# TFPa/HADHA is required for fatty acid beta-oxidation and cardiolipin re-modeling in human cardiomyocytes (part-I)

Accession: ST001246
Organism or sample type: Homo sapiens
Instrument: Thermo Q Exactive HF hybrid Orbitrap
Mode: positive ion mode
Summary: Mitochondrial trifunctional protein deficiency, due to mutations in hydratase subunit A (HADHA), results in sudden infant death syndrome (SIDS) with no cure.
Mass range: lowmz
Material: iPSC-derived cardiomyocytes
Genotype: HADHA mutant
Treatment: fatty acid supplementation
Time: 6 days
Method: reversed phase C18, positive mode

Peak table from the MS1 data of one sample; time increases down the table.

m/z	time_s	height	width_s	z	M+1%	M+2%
867.741	630	3.0e5	5	1	52	-
214.109	631	3.0e5	19	-	-	-
216.923	631	4.2e5	16	-	-	-
436.342	631	4.0e5	14	-	-	-
130.153	631	2.7e5	8	-	-	-
158.154	631	2.0e5	5	-	-	-
138.128	631	1.6e5	4	-	-	-
192.074	632	1.9e5	7	-	-	-
969.865	632	1.8e5	4	-	-	-
862.786	633	1.2e6	7	1	68	25
135.084	633	5.2e5	3	-	-	-
190.050	633	2.2e5	4	-	-	-
999.905	633	1.7e5	3	-	-	-
382.286	633	1.6e5	3	-	-	-
227.206	633	1.8e5	6	-	-	-
214.114	633	1.6e5	4	-	-	-
301.195	633	2.6e5	7	-	-	-
1008.894	633	2.4e5	9	-	-	-
893.758	633	2.1e5	5	-	-	-
238.204	633	1.8e5	5	-	-	-
210.315	633	1.7e5	2	-	-	-
965.836	633	1.6e5	5	-	-	-
888.801	634	8.7e5	6	1	66	-
958.875	634	6.6e5	4	-	-	-
949.750	634	2.0e5	3	-	-	-
1054.878	634	1.7e5	3	-	-	-
1022.910	634	1.2e6	6	1	68	26
1036.926	634	6.5e5	8	1	77	42
973.761	634	3.6e5	5	1	59	-
710.702	634	3.5e5	6	1	63	-
991.732	634	1.8e5	10	-	-	-
970.879	635	2.3e6	5	1	67	-
996.895	635	2.2e6	8	1	65	28
209.081	635	1.9e6	21	1	12	-
1010.911	635	1.4e6	11	1	68	31
985.898	635	1.1e6	4	-	-	-
944.864	635	8.6e5	5	-	-	-
982.878	635	5.2e5	9	1	60	-
225.196	635	3.5e5	4	-	-	-
968.862	635	3.4e5	4	-	-	-
231.700	635	3.1e5	9	2	21	-
480.396	635	2.6e5	7	-	-	-
231.951	635	2.2e5	6	-	-	-
750.558	635	2.1e5	5	-	-	-
231.707	635	2.1e5	5	-	-	-
225.447	635	2.0e5	4	-	-	-
225.203	635	1.9e5	4	-	-	-
960.884	635	1.7e5	3	-	-	-
1016.749	635	1.7e5	7	-	-	-
881.879	635	2.7e5	3	1	66	-
963.715	635	2.2e5	4	1	73	37
214.953	635	2.2e5	3	-	-	-
1009.898	635	1.9e5	3	-	-	-
213.231	635	1.8e5	7	-	-	-
947.745	636	6.4e5	11	1	66	-
956.858	636	5.4e5	6	1	50	-
921.730	636	5.3e5	6	1	75	18
130.163	636	3.4e5	17	-	-	-
989.730	636	2.7e5	8	1	83	-
942.845	636	2.2e5	3	1	44	-
239.225	636	1.7e5	3	-	-	-
135.084	636	6.1e5	9	-	-	-
493.408	636	4.7e5	16	-	-	-
986.901	636	3.4e5	6	-	-	-
218.920	636	1.7e5	15	-	-	-
130.165	637	3.5e5	19	-	-	-
279.177	637	3.3e5	9	-	-	-
214.102	637	9.8e5	6	-	-	-
151.027	638	2.4e5	8	-	-	-
142.004	638	2.0e5	6	-	-	-
980.855	639	1.3e6	13	1	35	-
983.803	639	1.1e6	5	1	64	24
1048.926	639	2.5e5	5	1	91	-
224.201	639	2.2e5	3	-	-	-
210.058	639	2.1e5	5	-	-	-
1037.929	639	3.6e5	3	1	53	-
213.191	639	2.4e5	2	-	-	-
913.762	639	2.1e5	2	1	63	-
130.153	639	2.1e5	4	-	-	-
908.807	640	5.4e5	3	-	-	-
883.797	640	3.4e5	3	-	-	-
882.795	640	3.2e5	3	-	-	-
153.139	640	3.0e5	2	-	-	-
138.091	640	2.1e5	5	-	-	-
887.745	640	1.9e5	4	1	78	-
910.812	640	1.7e5	3	-	-	-
214.066	640	1.7e5	5	-	-	-
217.970	640	1.7e5	3	-	-	-
919.772	640	1.6e5	4	-	-	-
214.102	640	8.4e5	3	-	-	-
149.016	640	2.1e5	2	-	-	-
371.315	640	1.6e5	3	-	-	-
829.725	641	1.2e6	5	1	56	19
914.816	642	1.8e6	4	1	52	27
551.502	642	1.5e6	3	1	33	-
941.835	642	1.1e6	4	1	49	-
933.866	642	1.0e6	5	-	-	-
212.950	642	7.9e5	3	-	-	-
892.828	642	7.1e5	3	-	-	-
908.861	642	6.7e5	5	1	68	-
125.107	642	6.2e5	86	-	-	-
917.829	642	5.9e5	6	-	-	-
871.716	642	5.8e5	3	1	67	-
247.166	642	3.5e5	10	-	-	-
206.189	642	2.8e5	3	-	-	-
194.117	642	2.4e5	2	-	-	-
212.699	643	1.3e6	4	2	14	-
918.844	643	8.1e5	4	1	69	-
939.715	643	4.1e5	7	-	-	-
206.194	643	1.9e5	4	-	-	-
212.692	643	2.0e6	4	-	-	-
897.731	643	8.1e5	4	-	-	-
668.634	643	6.2e5	5	1	37	-
213.195	643	2.5e5	3	-	-	-
906.834	643	2.1e6	6	-	-	-
219.447	643	1.8e6	5	-	-	-
219.203	643	1.8e6	5	-	-	-
932.861	643	1.7e6	6	-	-	-
940.832	643	1.6e6	4	-	-	-
603.534	643	1.4e6	5	1	42	-
212.943	643	1.1e6	4	-	-	-
219.454	643	1.1e6	5	-	-	-
936.884	643	8.5e5	4	-	-	-
304.210	643	7.7e5	4	-	-	-
907.850	643	7.0e5	5	-	-	-
891.814	643	5.5e5	4	-	-	-
258.098	644	5.1e5	29	-	-	-
158.023	644	2.1e5	3	-	-	-
170.096	645	3.3e5	13	-	-	-
885.810	645	4.7e5	7	-	-	-
132.138	645	1.0e6	58	-	-	-
943.844	645	3.7e5	3	1	89	-
225.700	646	2.2e6	5	2	19	-
225.951	646	1.4e6	5	-	-	-
225.707	646	1.3e6	5	2	18	-
903.715	646	9.9e5	4	-	-	-
225.958	646	9.4e5	5	-	-	-
903.925	646	8.2e5	4	-	-	-
918.846	646	7.4e5	2	-	-	-
944.860	646	6.0e5	5	1	53	-
911.826	646	5.5e5	4	-	-	-
1030.879	646	5.1e5	5	1	84	-
724.718	646	4.3e5	5	-	-	-
1000.919	646	4.3e5	2	-	-	-
898.733	646	3.7e5	2	-	-	-
205.092	646	1.8e5	2	-	-	-
958.878	646	1.0e6	7	1	79	-
923.745	646	7.4e5	6	1	73	-
205.080	646	1.9e5	6	-	-	-
884.807	647	6.8e5	5	-	-	-
910.824	647	6.5e5	5	-	-	-
214.101	648	8.2e5	7	-	-	-
195.123	648	3.5e5	5	-	-	-
965.732	648	3.2e5	4	1	82	76
415.212	648	2.3e5	5	-	-	-
138.091	648	2.1e5	4	-	-	-
858.791	648	4.0e5	6	1	75	-
966.848	648	2.6e5	6	1	60	-
832.775	648	2.6e5	3	1	67	-
957.789	648	2.0e5	3	1	74	-
725.722	648	1.8e5	5	-	-	-
279.152	649	7.3e5	4	-	-	-
214.074	649	5.3e5	31	-	-	-
983.804	649	3.7e5	5	1	90	-
279.177	649	2.9e5	5	-	-	-
1009.819	649	1.9e5	6	-	-	-
214.146	649	1.8e5	14	-	-	-
414.270	650	3.3e5	5	-	-	-
721.669	650	2.4e5	4	-	-	-
214.034	650	1.6e5	6	-	-	-
130.153	650	2.2e5	3	-	-	-
993.865	650	1.6e5	4	-	-	-
720.665	651	4.0e5	4	-	-	-
992.863	651	2.0e5	5	-	-	-
1012.926	652	1.3e6	6	1	73	28
970.878	652	3.8e5	3	1	45	-
936.796	652	3.2e5	5	-	-	-
132.138	652	9.3e5	13	-	-	-
279.152	652	7.3e5	3	-	-	-
382.285	652	1.7e5	6	-	-	-
998.911	653	2.4e6	6	1	77	28
984.893	653	5.6e5	5	-	-	-
232.204	653	4.2e5	5	-	-	-
808.775	653	4.2e5	5	1	65	-
232.455	653	2.6e5	5	-	-	-
232.211	653	2.3e5	4	-	-	-
949.761	653	5.3e5	6	-	-	-
121.028	653	3.7e5	9	-	-	-
238.708	653	3.3e5	6	-	-	-
991.746	653	2.9e5	4	1	81	-
214.109	653	2.2e5	3	-	-	-
238.715	653	1.8e5	6	-	-	-
213.231	654	2.5e5	4	-	-	-
214.953	654	2.5e5	7	-	-	-
214.101	654	8.9e5	3	-	-	-
838.786	654	4.0e5	5	1	69	-
1024.927	655	1.7e6	7	1	76	29
874.788	655	1.7e6	4	1	55	-
864.801	655	1.7e6	5	1	57	16
1038.942	655	1.1e6	7	1	70	31
